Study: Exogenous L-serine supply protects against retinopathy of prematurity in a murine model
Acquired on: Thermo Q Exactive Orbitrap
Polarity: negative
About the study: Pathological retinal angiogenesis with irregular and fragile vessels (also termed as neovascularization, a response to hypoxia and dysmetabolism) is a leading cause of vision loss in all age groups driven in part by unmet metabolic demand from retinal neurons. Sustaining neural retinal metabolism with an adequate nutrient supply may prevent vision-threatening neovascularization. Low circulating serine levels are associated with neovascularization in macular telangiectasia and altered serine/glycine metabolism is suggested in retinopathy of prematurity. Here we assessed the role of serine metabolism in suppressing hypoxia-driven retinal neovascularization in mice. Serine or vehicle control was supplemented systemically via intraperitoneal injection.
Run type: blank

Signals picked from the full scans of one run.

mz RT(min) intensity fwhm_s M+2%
348.9107 13.53 1.4e4 23 -
176.9497 13.53 9.2e3 28 -
270.9337 13.53 7.1e3 23 -
95.9747 13.53 6.2e3 35 -
426.8880 13.53 6.0e3 19 -
293.1782 13.56 6.3e3 26 -
246.9488 13.58 1.3e4 45 -
672.0569 13.58 8.5e3 8 -
78.3850 13.58 6.7e3 17 -
209.0076 13.58 6.6e3 10 -
248.0221 13.60 1.2e4 12 -
204.0321 13.60 8.0e3 12 -
226.9405 13.60 6.0e3 34 -
129.0179 13.63 3.1e4 58 -
166.9737 13.63 1.1e4 11 -
655.1074 13.63 1.1e4 10 -
709.1201 13.63 8.5e3 8 -
244.9512 13.63 8.1e3 11 -
306.0753 13.63 7.3e3 12 -
272.0876 13.63 6.5e3 8 -
554.1216 13.63 6.5e3 10 -
306.0651 13.65 1.4e4 8 -
649.1013 13.65 1.3e4 8 -
75.0075 13.65 8.4e3 43 -
731.1012 13.65 7.2e3 8 -
87.0075 13.67 3.5e4 11 -
191.0666 13.67 3.4e4 37 -
372.9695 13.67 8.6e3 30 -
80.9639 13.69 3.3e4 15 -
280.0344 13.69 1.1e4 29 -
95.9604 13.69 7.2e3 16 -
119.0386 13.69 7.0e3 27 -
122.9838 13.72 9.8e3 22 -
156.9426 13.74 9.9e3 8 -
361.0059 13.74 8.8e3 8 -
201.0366 13.74 6.1e3 7 -
147.0283 13.76 2.7e4 22 -
221.0109 13.76 1.3e4 8 -
161.0439 13.76 1.3e4 16 -
277.0317 13.76 1.2e4 8 -
482.9597 13.76 1.1e4 14 -
285.7983 13.76 8.1e3 76 -
94.9628 13.78 1.9e4 11 -
132.0288 13.78 9.8e3 87 -
293.9959 13.78 9.2e3 30 -
118.9925 13.78 6.3e3 9 -
194.0260 13.78 6.0e3 16 -
112.0107 13.81 2.0e4 40 -
76.9810 13.81 5.9e3 42 -
362.0492 13.81 5.8e3 24 -
117.0179 13.83 1.9e4 14 -
84.7124 13.83 6.5e3 47 -
263.0401 13.83 6.3e3 12 -
87.0075 13.85 3.1e4 23 -
191.0646 13.85 2.2e4 18 -
243.0408 13.85 5.9e3 11 -
266.0870 13.87 6.8e3 11 -
147.0284 13.90 2.8e4 11 -
196.9273 13.90 2.1e4 12 -
212.9014 13.90 5.8e3 70 -
94.9623 13.92 2.2e4 16 -
131.0348 13.92 1.9e4 25 -
463.9973 13.92 8.5e3 15 -
272.8685 13.92 8.1e3 87 -
175.0608 13.92 7.4e3 19 -
118.9919 13.92 7.1e3 15 -
78.3850 13.92 6.7e3 33 -
156.9428 13.94 1.6e4 12 -
196.9274 13.97 2.1e4 66 -
95.9843 13.99 6.6e3 20 -
147.0284 14.01 2.4e4 47 -
145.0505 14.01 2.1e4 30 -
172.9973 14.01 6.4e3 10 -
213.0002 14.03 5.9e3 26 -
156.9428 14.06 2.2e4 7 -
149.0453 14.06 6.5e3 11 -
192.9182 14.08 8.4e3 108 -
80.9639 14.10 3.3e4 29 -
134.0458 14.10 2.7e4 26 -
190.9709 14.10 2.2e4 26 -
203.0183 14.10 1.3e4 13 -
172.9152 14.10 1.0e4 8 -
284.0552 14.10 9.7e3 11 -
214.9381 14.13 9.3e3 90 -
95.9843 14.13 6.3e3 11 -
194.9384 14.15 3.5e4 26 -
191.0650 14.17 1.9e4 8 -
175.0612 14.17 8.2e3 19 -
189.0768 14.17 6.2e3 29 -
156.9428 14.20 2.2e4 8 -
256.8944 14.20 1.5e4 106 -
94.9962 14.22 2.3e4 52 -
158.9426 14.24 9.4e3 114 -
101.0230 14.24 5.8e3 124 -
274.1397 14.27 1.2e4 13 -
156.9587 14.29 6.0e3 11 -
740.1867 14.31 1.2e4 8 -
196.9029 14.31 7.2e3 33 -
227.0045 14.31 7.1e3 10 -
188.0200 14.34 6.3e3 123 -
